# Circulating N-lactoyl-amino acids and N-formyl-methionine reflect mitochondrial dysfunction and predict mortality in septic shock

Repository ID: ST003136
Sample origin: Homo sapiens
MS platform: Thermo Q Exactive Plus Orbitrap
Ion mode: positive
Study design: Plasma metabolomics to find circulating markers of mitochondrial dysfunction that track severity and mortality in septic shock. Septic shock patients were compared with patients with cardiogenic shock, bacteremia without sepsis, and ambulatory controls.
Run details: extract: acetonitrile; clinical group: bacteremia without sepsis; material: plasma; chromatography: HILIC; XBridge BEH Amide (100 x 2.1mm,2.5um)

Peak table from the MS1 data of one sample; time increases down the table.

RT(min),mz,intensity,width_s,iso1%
4.49,186.076,2.8e5,10,-
4.49,138.055,2.3e5,10,-
4.49,144.066,2.2e5,7,-
4.49,73.076,6.8e4,34,-
4.51,204.087,8.6e5,8,7
4.51,222.097,5.1e5,11,11
4.51,538.149,5.1e5,7,24
4.51,230.139,5.1e5,6,-
4.51,187.058,3.8e5,6,-
4.51,184.058,3.7e5,5,-
4.51,162.076,3.7e5,6,-
4.51,492.143,3.4e5,10,22
4.51,128.071,2.1e5,8,-
4.51,120.102,1.3e5,6,-
4.51,415.114,1.3e5,6,-
4.51,465.169,1.2e5,5,-
4.51,165.076,1.1e5,6,-
4.51,182.102,1.1e5,5,-
4.51,487.207,1.0e5,7,-
4.51,229.155,1.0e5,13,-
4.51,284.020,9.9e4,8,-
4.51,126.055,9.7e4,12,-
4.51,121.040,8.5e4,6,-
4.51,592.369,8.0e4,8,42
4.51,192.102,7.4e4,6,-
4.51,87.044,4.7e4,16,-
4.51,127.087,4.5e4,5,-
4.53,114.055,8.7e5,7,-
4.53,132.066,6.0e5,6,-
4.53,154.047,3.7e5,6,-
4.53,359.124,2.3e5,11,20
4.53,204.044,1.1e5,6,-
4.53,118.050,1.1e5,5,-
4.53,219.972,9.7e4,6,-
4.53,501.198,8.8e4,11,-
4.53,279.031,7.8e4,7,-
4.53,72.044,6.9e4,10,-
4.53,200.005,5.7e4,26,-
4.53,375.098,5.6e4,7,-
4.53,330.098,5.5e4,6,-
4.53,185.128,5.3e4,6,-
4.53,261.076,4.9e4,8,-
4.53,321.078,4.8e4,5,-
4.53,446.135,4.8e4,16,-
4.53,528.198,4.7e4,7,-
4.53,93.021,4.4e4,26,-
4.53,334.137,4.0e4,16,-
4.53,175.985,3.5e4,7,-
4.55,122.081,9.4e5,10,-
4.55,144.066,7.4e5,5,-
4.55,85.028,4.9e5,6,-
4.55,148.043,4.4e5,6,-
4.55,151.058,3.7e5,6,-
4.55,301.038,3.5e5,5,-
4.55,200.997,3.4e5,52,-
4.55,157.061,3.1e5,5,-
4.55,87.026,3.0e5,6,-
4.55,333.046,2.6e5,6,-
4.55,243.139,2.3e5,5,-
4.55,430.161,2.2e5,11,-
4.55,102.037,2.2e5,6,-
4.55,151.055,1.7e5,5,-
4.55,177.988,1.6e5,5,-
4.55,240.120,1.6e5,5,-
4.55,217.118,1.6e5,5,-
4.55,220.151,1.3e5,5,-
4.55,175.071,1.3e5,5,-
4.55,134.031,1.2e5,5,-
4.55,377.011,1.1e5,5,-
4.55,76.039,1.1e5,6,-
4.55,172.040,1.1e5,5,-
4.55,234.087,1.1e5,12,-
4.55,159.065,1.1e5,5,-
4.55,189.123,1.1e5,12,-
4.55,222.155,1.0e5,5,-
4.55,98.060,8.3e4,12,-
4.55,457.161,7.0e4,6,-
4.55,508.138,6.5e4,6,-
4.55,209.996,6.2e4,5,-
4.55,147.076,6.0e4,5,-
4.55,100.039,5.6e4,23,-
4.55,187.108,5.0e4,8,-
4.55,115.095,5.0e4,18,-
4.55,130.050,4.2e4,7,-
4.55,187.126,3.4e4,17,-
4.57,194.022,1.1e6,7,7
4.57,246.095,1.1e6,5,-
4.57,105.104,5.3e5,12,-
4.57,262.038,5.1e5,10,11
4.57,306.002,2.9e5,10,-
4.57,163.053,2.9e5,5,-
4.57,104.992,2.7e5,36,-
4.57,148.114,2.5e5,8,-
4.57,228.117,2.4e5,5,-
4.57,203.053,2.1e5,6,-
4.57,224.113,2.0e5,5,-
4.57,262.069,2.0e5,5,-
4.57,433.071,1.8e5,6,-
4.57,200.128,1.5e5,5,-
4.57,195.113,1.2e5,5,-
4.57,288.087,1.0e5,11,-
4.57,265.999,7.2e4,6,-
4.57,123.055,6.2e4,23,-
4.57,321.975,4.3e4,7,-
4.57,95.060,3.8e4,8,-
4.59,519.088,1.5e5,7,-
4.59,365.055,1.4e5,10,-
4.59,147.117,7.8e4,6,-
4.59,251.981,7.5e4,8,-
4.61,561.073,2.6e5,6,-
4.61,104.142,2.3e5,17,-
4.61,356.141,2.2e5,17,-
4.61,440.006,1.9e5,7,-
4.61,418.024,1.4e5,10,-
4.63,503.114,1.1e6,7,25
4.63,104.103,9.4e5,13,-
4.63,242.067,4.8e5,7,25
4.63,374.035,3.8e5,8,-
4.63,338.236,2.3e5,6,-
4.63,335.217,1.6e5,5,-
4.63,118.788,1.4e5,5,-
4.63,389.131,7.9e4,13,-
4.65,261.181,1.1e6,5,-
4.65,236.162,6.3e5,5,-
4.65,328.139,5.7e5,7,13
4.65,334.159,3.1e5,7,-
4.65,258.144,2.8e5,6,-
4.65,283.163,2.6e5,5,-
4.65,350.121,2.6e5,18,-
4.65,222.183,1.4e5,6,-
4.65,144.927,9.6e4,11,-
4.65,373.170,9.6e4,6,-
4.65,93.065,5.6e4,15,-
4.65,73.088,5.4e4,6,-
4.67,595.285,8.2e5,6,-
4.67,565.275,7.5e5,5,-
4.67,128.953,6.9e5,7,-
4.67,247.202,2.9e5,6,-
4.67,200.040,2.2e5,6,-
4.67,159.970,8.9e4,45,-
4.67,96.078,8.4e4,7,-
4.67,234.026,7.2e4,7,-
4.67,327.008,6.7e4,10,-
4.67,395.152,6.6e4,13,-
4.69,118.078,9.2e5,8,-
4.69,118.096,7.4e5,6,-
4.69,478.207,2.4e5,8,-
4.69,201.984,2.4e5,6,-
4.69,104.100,2.2e5,7,-
4.69,448.196,1.6e5,10,-
4.69,197.001,8.1e4,23,-
4.71,628.354,1.0e6,5,29
4.71,177.143,8.9e5,8,-
4.71,433.031,6.1e5,7,-
4.71,134.081,3.1e5,6,-
4.71,110.071,2.2e5,15,-
4.71,202.155,1.6e5,5,-
4.71,245.948,1.5e5,6,-
4.71,386.116,1.4e5,15,-
4.71,655.291,1.1e5,5,-
4.71,88.039,8.0e4,7,-
4.73,228.010,5.8e5,8,-
4.73,178.086,4.5e5,5,-
4.73,427.023,4.3e5,7,-
4.73,633.309,4.1e5,5,31
4.73,98.096,3.1e5,6,-
4.73,233.063,2.3e5,7,-
4.73,104.096,2.1e5,14,-
4.73,408.099,2.0e5,7,-
4.73,72.081,1.9e5,6,-
4.73,157.080,1.2e5,15,-
4.73,636.086,8.4e4,5,-
4.73,104.035,6.7e4,5,-
4.73,309.030,6.1e4,5,-
4.75,244.079,6.5e5,7,11
4.75,177.134,6.1e5,8,-
4.75,95.049,5.4e5,4,-
4.75,226.045,4.9e5,6,14
4.75,293.056,4.7e5,7,-
4.75,799.110,3.6e5,5,-
4.75,126.066,2.6e5,5,-
4.75,258.108,2.6e5,6,-
4.75,271.075,2.0e5,11,-
4.75,607.098,1.9e5,5,-
4.75,243.984,1.4e5,7,-
4.75,358.113,1.0e5,7,-
4.75,200.128,1.0e5,8,-
4.77,204.063,9.7e5,5,-
4.77,402.077,7.1e5,6,17
4.77,307.026,4.9e5,5,-
4.77,121.065,3.4e5,6,-
4.77,251.196,3.0e5,7,-
4.77,306.030,1.3e5,5,-
4.77,351.062,1.1e5,5,-
4.77,109.065,9.4e4,5,-
4.77,116.107,8.5e4,6,-
4.77,139.988,7.4e4,16,-
4.77,96.044,7.4e4,19,-
4.77,201.160,6.9e4,5,-
4.77,188.071,6.8e4,14,-
